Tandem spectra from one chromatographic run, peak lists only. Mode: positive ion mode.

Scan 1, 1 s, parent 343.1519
105.0328 (47)
163.0748 (100)
164.0768 (15)
168.9935 (2)
234.0138 (2)
235.1222 (2)
253.8862 (3)
265.0978 (3)
267.0663 (3)
300.2999 (3)
301.1480 (3)
302.0112 (2)
331.2080 (3)
341.0801 (3)

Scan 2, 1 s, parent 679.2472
160.9932 (3)
178.9971 (3)
211.1931 (3)
264.9781 (4)
337.0641 (3)
337.1032 (54)
338.1057 (9)
365.1356 (100)
366.1365 (23)
366.2535 (3)
367.1401 (7)
420.4705 (4)
459.0639 (3)
501.0100 (3)

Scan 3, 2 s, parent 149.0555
105.0317 (24)
105.0705 (7)
106.0410 (7)
128.9854 (6)
132.0036 (20)
149.0586 (100)

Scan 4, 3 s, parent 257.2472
103.0768 (7)
117.0904 (11)
136.9742 (9)
156.9002 (8)
157.1269 (7)
163.0747 (8)
163.1496 (7)
177.0183 (8)
181.1527 (9)
195.1094 (7)
223.0980 (8)
237.2201 (8)
239.1298 (14)
257.2461 (100)

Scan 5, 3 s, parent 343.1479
105.0324 (64)
106.0352 (7)
117.0914 (4)
125.0264 (3)
126.9880 (3)
156.1366 (3)
162.8577 (3)
163.0748 (100)
164.0790 (20)
272.0276 (4)
277.1107 (3)
309.2368 (3)
325.3129 (3)
341.1754 (4)

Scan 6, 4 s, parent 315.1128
105.0334 (32)
106.0373 (4)
122.0631 (3)
149.0594 (100)
150.0616 (13)
160.9881 (4)
174.9900 (3)
177.0934 (6)
215.0128 (3)
224.0671 (4)
255.2405 (4)
276.0889 (5)
285.2280 (3)
297.2036 (4)

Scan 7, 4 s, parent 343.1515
105.0330 (23)
106.0381 (4)
163.0749 (100)
164.0771 (11)

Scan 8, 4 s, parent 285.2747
101.0602 (7)
105.0358 (11)
144.1055 (7)
154.0148 (7)
163.0734 (8)
195.1704 (7)
197.0106 (8)
201.1848 (12)
215.0706 (9)
258.0935 (7)
283.0730 (8)
283.1438 (7)
283.2588 (11)
285.2768 (100)

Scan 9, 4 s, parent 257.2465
121.0978 (11)
153.1623 (8)
158.1252 (8)
163.0745 (7)
169.9276 (9)
185.0480 (8)
195.9071 (8)
213.9292 (7)
233.9589 (9)
237.2198 (8)
239.1260 (8)
245.0718 (8)
255.2277 (8)
257.2474 (100)

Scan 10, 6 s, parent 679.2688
196.9688 (4)
305.8722 (3)
323.2364 (4)
337.1035 (45)
338.1064 (19)
361.9893 (4)
364.8925 (4)
365.1339 (100)
366.1388 (16)
368.1239 (4)
490.0740 (4)
536.5884 (4)
577.5988 (3)
605.6345 (3)

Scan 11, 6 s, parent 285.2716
97.1142 (30)
103.0707 (32)
141.9728 (30)
153.1243 (51)
172.1377 (29)
199.2074 (29)
215.0269 (31)
243.2292 (45)
247.1366 (30)
247.2403 (54)
265.2477 (51)
266.2609 (46)
283.1578 (100)
283.2589 (75)

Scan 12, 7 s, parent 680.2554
105.0326 (3)
163.0760 (3)
239.1234 (3)
292.9961 (3)
337.1032 (41)
337.1625 (3)
338.1071 (8)
365.1338 (100)
366.1387 (19)
367.1358 (5)
367.2129 (3)
380.9941 (3)
409.9417 (3)
481.1280 (3)

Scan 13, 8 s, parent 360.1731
92.0566 (4)
105.0330 (49)
106.0396 (7)
127.9937 (3)
149.0615 (4)
163.0747 (100)
164.0785 (15)
218.0754 (3)
221.1203 (4)
250.0864 (4)
333.1262 (3)
338.9867 (4)
343.1523 (4)
344.1454 (3)

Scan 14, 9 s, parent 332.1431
105.0327 (18)
106.0363 (3)
107.0339 (3)
144.9564 (3)
149.0275 (4)
149.0589 (100)
150.0626 (20)
151.0639 (5)
162.1379 (3)
183.2001 (4)
231.0578 (4)
295.1814 (3)
315.1180 (6)
318.0955 (3)

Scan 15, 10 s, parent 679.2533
105.0318 (4)
278.0315 (4)
287.9812 (4)
337.1031 (50)
338.1036 (17)
340.1040 (3)
365.1349 (100)
366.1378 (22)
367.1432 (5)
368.1545 (4)
399.0897 (4)
511.1399 (3)
552.4731 (4)
557.8179 (3)

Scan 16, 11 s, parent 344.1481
81.9793 (4)
105.0331 (49)
106.0367 (7)
107.0422 (5)
128.9605 (4)
163.0744 (100)
164.0788 (22)
179.1328 (4)
221.1100 (4)
290.0870 (5)
301.0514 (4)
307.1985 (4)
322.1722 (4)
327.0580 (5)

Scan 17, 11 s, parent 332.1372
105.0340 (25)
149.0592 (100)
150.0625 (17)
165.0112 (4)
221.9948 (4)
290.9273 (4)
295.1895 (4)
297.2346 (4)
308.9223 (3)
315.1245 (8)
315.2300 (3)
316.1273 (3)
323.1257 (4)

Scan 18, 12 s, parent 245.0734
110.0726 (31)
114.0908 (100)
135.9803 (30)
152.9165 (26)
160.0362 (26)
178.9467 (32)
182.0450 (26)
183.0792 (26)
212.1448 (37)
220.9772 (35)
222.0423 (31)
222.9574 (27)
224.9252 (38)
229.0888 (35)

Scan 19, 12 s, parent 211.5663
105.0343 (31)
125.9862 (100)
126.9877 (8)
143.9953 (40)
149.0584 (9)
151.9837 (8)
158.9278 (9)
160.1116 (8)
166.0011 (8)
167.0138 (12)
171.9892 (9)
181.0330 (21)
184.1218 (8)
199.0476 (10)

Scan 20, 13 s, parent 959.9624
122.9170 (4)
178.0702 (4)
293.9671 (3)
324.8616 (4)
463.0643 (4)
496.8893 (4)
545.8255 (4)
650.9923 (4)
748.4676 (4)
806.3687 (4)
846.3315 (4)
898.9656 (5)
910.8632 (4)
959.9675 (100)

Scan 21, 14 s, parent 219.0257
98.9752 (5)
128.0140 (3)
129.0057 (5)
164.0331 (4)
170.0341 (4)
177.0052 (3)
182.0316 (3)
189.0063 (3)
191.0368 (19)
200.0427 (12)
201.0130 (3)
203.0464 (5)
209.0497 (7)
219.0255 (100)

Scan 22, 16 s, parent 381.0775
203.0524 (100)
204.0557 (5)
381.0783 (62)

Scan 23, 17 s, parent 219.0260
98.9745 (4)
106.0694 (3)
121.0702 (4)
161.0325 (7)
165.0138 (4)
173.0101 (6)
178.0409 (4)
183.0523 (3)
191.0273 (4)
200.0427 (7)
200.1064 (5)
217.1026 (23)
217.1292 (7)
219.0255 (100)

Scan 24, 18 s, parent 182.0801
91.0547 (8)
95.0477 (12)
98.9864 (11)
119.0488 (26)
120.0519 (10)
121.9907 (11)
123.0447 (28)
136.0749 (100)
137.0803 (10)
145.0486 (11)
147.0458 (10)
165.0535 (76)
167.0581 (9)
182.0817 (85)

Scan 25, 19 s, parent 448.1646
106.0494 (100)
116.0721 (12)
132.0985 (17)
145.0497 (10)
163.0703 (10)
199.0431 (9)
203.0489 (10)
253.0728 (11)
267.0802 (22)
268.1029 (10)
277.0512 (10)
319.0878 (11)
325.1123 (10)
448.1699 (12)

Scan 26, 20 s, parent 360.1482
105.0331 (40)
116.0718 (5)
127.0382 (12)
136.0757 (9)
145.0490 (29)
163.0736 (100)
164.0769 (9)
165.0548 (6)
165.0783 (5)
180.0826 (5)
182.0791 (11)
325.1121 (19)
343.1499 (8)
360.1439 (5)

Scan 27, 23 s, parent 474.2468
105.0359 (21)
118.0831 (10)
130.0963 (10)
132.1020 (100)
133.1035 (10)
163.0740 (20)
165.0597 (10)
228.0127 (10)
248.1534 (12)
256.0734 (12)
291.0460 (12)
297.1009 (10)
325.1086 (12)
382.0854 (10)

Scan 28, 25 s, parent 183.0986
98.9587 (13)
119.0469 (18)
123.0428 (84)
124.0469 (15)
136.0750 (86)
137.0580 (16)
147.0445 (23)
159.9732 (17)
165.0073 (14)
165.0541 (100)
166.0592 (29)
167.0684 (18)
167.1087 (17)
183.0986 (68)

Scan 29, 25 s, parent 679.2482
164.0754 (5)
241.0674 (6)
278.0085 (6)
337.1031 (54)
338.1051 (22)
346.9765 (5)
365.1344 (100)
366.1364 (20)
369.8619 (5)
383.9961 (7)
487.1652 (5)
498.0819 (6)
509.1106 (5)
551.1238 (7)

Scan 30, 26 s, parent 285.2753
109.1027 (15)
130.0507 (9)
152.0547 (33)
157.0821 (11)
157.1244 (9)
161.1396 (9)
167.1352 (9)
171.0726 (9)
198.0530 (9)
243.2329 (16)
251.0872 (10)
283.1504 (12)
283.2585 (9)
285.2781 (100)

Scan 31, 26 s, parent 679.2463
149.0591 (5)
195.0622 (6)
243.0954 (5)
327.1803 (5)
337.1038 (48)
338.1033 (17)
339.1127 (7)
365.1344 (100)
366.1358 (16)
367.1292 (5)
376.9497 (5)
377.1428 (6)
388.1523 (5)
399.2686 (5)

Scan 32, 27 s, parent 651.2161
120.0812 (15)
127.0374 (9)
150.0657 (9)
151.0610 (9)
163.0608 (9)
182.9958 (7)
196.9801 (8)
253.0411 (7)
325.1015 (7)
337.1031 (100)
338.1082 (34)
351.0099 (8)
469.1244 (8)
526.8058 (9)

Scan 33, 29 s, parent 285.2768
109.1002 (7)
113.0586 (7)
114.0692 (7)
135.1145 (7)
152.0577 (10)
167.0658 (11)
171.1428 (7)
204.0491 (6)
260.1587 (7)
263.0762 (11)
265.0835 (7)
274.1369 (6)
283.1501 (16)
285.2765 (100)

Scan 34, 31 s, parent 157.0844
91.0541 (5)
95.0874 (5)
97.0644 (9)
111.0803 (5)
114.0565 (5)
114.9713 (5)
123.0845 (6)
136.9045 (5)
140.0712 (5)
141.0915 (22)
145.0523 (5)
155.0336 (16)
155.0672 (6)
157.0831 (100)

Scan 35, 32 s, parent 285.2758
98.9588 (8)
119.0855 (7)
124.0702 (7)
152.0524 (11)
163.1484 (10)
177.1587 (7)
219.2074 (7)
230.0769 (7)
247.1305 (10)
247.2339 (9)
260.0114 (7)
265.2506 (13)
283.0754 (11)
285.2776 (100)

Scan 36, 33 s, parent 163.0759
103.0566 (11)
105.0326 (51)
106.0364 (9)
117.0829 (9)
120.0795 (96)
125.0562 (10)
127.0756 (7)
131.0476 (8)
132.0516 (7)
139.0507 (8)
139.9831 (8)
141.0298 (9)
149.0613 (13)
163.0749 (100)

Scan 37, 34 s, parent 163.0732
103.0549 (12)
105.0329 (61)
117.0549 (8)
120.0807 (100)
127.0769 (8)
139.9822 (11)
147.0297 (8)
147.0803 (8)
148.9767 (8)
150.0536 (8)
154.0594 (10)
161.0766 (9)
161.0942 (9)
163.0746 (92)

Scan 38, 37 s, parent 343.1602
105.0331 (59)
106.0363 (5)
107.0380 (3)
124.1189 (3)
163.0749 (100)
164.0781 (17)
167.0684 (4)
181.0547 (3)
181.0826 (10)
183.0973 (18)
204.9956 (4)
285.0602 (4)
326.0952 (3)
341.0960 (5)

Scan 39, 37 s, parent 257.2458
100.9923 (6)
122.0324 (7)
122.0983 (7)
129.0531 (6)
142.9481 (6)
143.1074 (7)
157.0821 (6)
163.0712 (12)
176.9760 (9)
189.0451 (6)
225.1488 (7)
234.1111 (7)
245.0653 (7)
257.2447 (100)

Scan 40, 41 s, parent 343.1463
105.0325 (36)
106.0370 (3)
119.0812 (2)
163.0747 (100)
164.0784 (15)
165.0793 (7)
181.0484 (2)
181.0830 (3)
183.0986 (9)
188.0269 (2)
193.0516 (2)
269.1530 (3)
285.0502 (3)
316.0707 (2)

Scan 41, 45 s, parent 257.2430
103.0757 (9)
125.0969 (11)
131.1097 (8)
135.0821 (7)
153.1343 (8)
163.0733 (13)
163.1473 (7)
178.1709 (7)
181.0552 (7)
195.0456 (9)
213.1478 (7)
214.0835 (8)
231.0639 (8)
257.2453 (100)

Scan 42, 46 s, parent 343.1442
91.0541 (3)
105.0331 (40)
106.0364 (4)
132.9601 (3)
163.0749 (100)
164.0771 (16)
181.0885 (3)
182.0852 (3)
183.0968 (6)
199.0643 (3)
202.0601 (4)
244.0925 (3)
283.2505 (3)
291.0664 (3)

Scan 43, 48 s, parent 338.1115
156.1342 (79)
173.0442 (79)
183.0938 (100)
207.0618 (86)
212.0956 (76)
213.0260 (66)
217.1049 (79)
233.0204 (66)
237.0743 (66)
257.2487 (69)
336.3857 (76)

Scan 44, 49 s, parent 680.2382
259.0248 (4)
263.9113 (4)
289.0992 (4)
337.1046 (42)
338.1047 (17)
339.1063 (6)
365.1352 (100)
366.1376 (16)
399.9563 (4)
499.1695 (4)
558.9645 (4)
577.9481 (4)
581.1548 (4)
596.4327 (4)

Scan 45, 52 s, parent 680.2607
130.9800 (4)
228.8240 (5)
273.9295 (4)
324.9580 (4)
325.9085 (5)
337.1040 (44)
338.1077 (12)
339.1133 (4)
365.1354 (100)
366.0899 (4)
366.1363 (19)
367.1452 (16)
592.9320 (4)
602.7026 (4)

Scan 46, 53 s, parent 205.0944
105.0352 (14)
111.0405 (12)
114.9607 (10)
115.0544 (14)
118.0650 (23)
126.0645 (14)
132.0780 (18)
143.0706 (16)
144.0775 (18)
146.0589 (27)
147.0621 (10)
181.9521 (21)
188.0692 (100)
189.0732 (43)

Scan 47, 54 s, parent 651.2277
105.0380 (4)
151.0636 (3)
322.0547 (3)
325.1088 (3)
334.1324 (3)
337.1039 (100)
338.1081 (24)
339.1106 (12)
351.2112 (3)
365.1344 (5)
460.0017 (3)
538.4835 (3)
542.5371 (3)
649.0912 (3)

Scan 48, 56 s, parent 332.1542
105.0335 (31)
111.0803 (3)
133.0863 (4)
149.0588 (100)
150.0620 (11)
151.0465 (3)
160.9858 (3)
169.0582 (3)
179.0717 (3)
201.0779 (4)
233.0842 (3)
273.0650 (4)
318.2981 (3)
330.2299 (4)

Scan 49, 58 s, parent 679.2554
203.0590 (2)
244.9880 (2)
310.9980 (2)
337.1044 (46)
337.7069 (2)
338.1046 (10)
339.1084 (2)
365.0257 (2)
365.1346 (100)
366.1369 (20)
367.1442 (7)
429.9076 (2)
528.0936 (2)
652.7279 (2)

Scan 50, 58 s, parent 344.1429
98.9746 (6)
105.0335 (47)
106.0368 (9)
119.8940 (5)
146.0958 (4)
147.0682 (5)
163.0749 (100)
164.0786 (18)
183.0966 (14)
185.0780 (6)
212.0927 (4)
221.0273 (6)
255.0597 (5)
287.0576 (6)

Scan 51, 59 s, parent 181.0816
97.9684 (96)
99.0873 (43)
113.9634 (43)
123.0420 (43)
125.0609 (45)
135.0729 (43)
151.0741 (47)
153.0296 (47)
155.0455 (47)
159.9724 (64)
162.0874 (47)
165.0916 (85)
179.0655 (47)
181.0808 (100)

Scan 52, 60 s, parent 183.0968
97.9686 (26)
113.9631 (18)
118.9402 (7)
123.0433 (10)
123.0812 (12)
125.0619 (13)
141.9571 (16)
154.0618 (9)
159.9673 (10)
167.0719 (8)
167.1058 (15)
177.9772 (8)
181.0831 (10)
183.0991 (100)

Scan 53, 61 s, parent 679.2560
146.0621 (4)
163.0845 (5)
187.0712 (7)
254.0034 (5)
337.1037 (53)
338.1061 (14)
364.8396 (5)
365.1354 (100)
366.1387 (22)
367.1397 (7)
412.1468 (5)
478.0631 (5)
489.9951 (5)
617.1033 (5)

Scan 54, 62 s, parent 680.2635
206.0959 (6)
298.7962 (5)
337.1036 (75)
338.1093 (11)
339.1060 (6)
340.1041 (5)
349.1983 (5)
364.6838 (6)
365.1336 (100)
366.1380 (37)
367.1487 (7)
381.0369 (5)
435.0963 (5)
482.0269 (5)

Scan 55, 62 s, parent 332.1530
105.0328 (30)
106.0346 (4)
147.9253 (3)
149.0594 (100)
150.0614 (17)
151.0635 (5)
154.9985 (4)
165.0547 (4)
185.1563 (4)
187.1446 (4)
209.0087 (3)
227.0411 (5)
250.0236 (3)
289.0991 (4)

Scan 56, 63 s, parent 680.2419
105.0298 (4)
142.9980 (4)
172.0752 (4)
337.1046 (51)
338.1045 (10)
365.1353 (100)
366.1368 (23)
367.1392 (7)
368.1524 (4)
369.3228 (4)
395.0095 (4)
452.0876 (4)
460.0697 (5)
535.1436 (4)

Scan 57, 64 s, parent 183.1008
97.9667 (15)
123.0403 (8)
133.0291 (10)
136.9541 (8)
137.0589 (11)
141.0315 (9)
141.9566 (25)
142.9718 (8)
148.0366 (8)
159.9701 (11)
165.0845 (11)
167.1052 (8)
181.0780 (19)
183.0981 (100)

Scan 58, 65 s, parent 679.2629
105.0318 (4)
205.0896 (6)
243.1151 (5)
337.1029 (47)
338.1096 (10)
365.0864 (5)
365.1349 (100)
366.1389 (34)
367.1407 (6)
406.1667 (4)
475.1029 (4)
559.6696 (4)
569.0067 (4)
648.0427 (4)

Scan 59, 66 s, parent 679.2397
106.0407 (5)
135.0799 (5)
236.0560 (5)
275.0495 (4)
337.1028 (56)
337.1590 (5)
338.1083 (14)
365.1346 (100)
366.1375 (30)
403.0156 (6)
415.0579 (5)
474.0852 (5)
511.0098 (5)
573.5735 (5)

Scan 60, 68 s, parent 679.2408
215.0970 (3)
243.0997 (4)
257.0321 (3)
277.8891 (3)
337.1035 (68)
338.1077 (16)
339.1095 (3)
354.4302 (3)
365.1347 (100)
366.1366 (23)
367.1466 (6)
433.3896 (3)
576.6345 (3)
580.1967 (3)

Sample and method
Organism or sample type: Homo sapiens
Acquired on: maXis
Preparation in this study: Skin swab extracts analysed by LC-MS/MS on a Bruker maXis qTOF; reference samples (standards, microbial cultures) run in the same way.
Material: skin swab
Study: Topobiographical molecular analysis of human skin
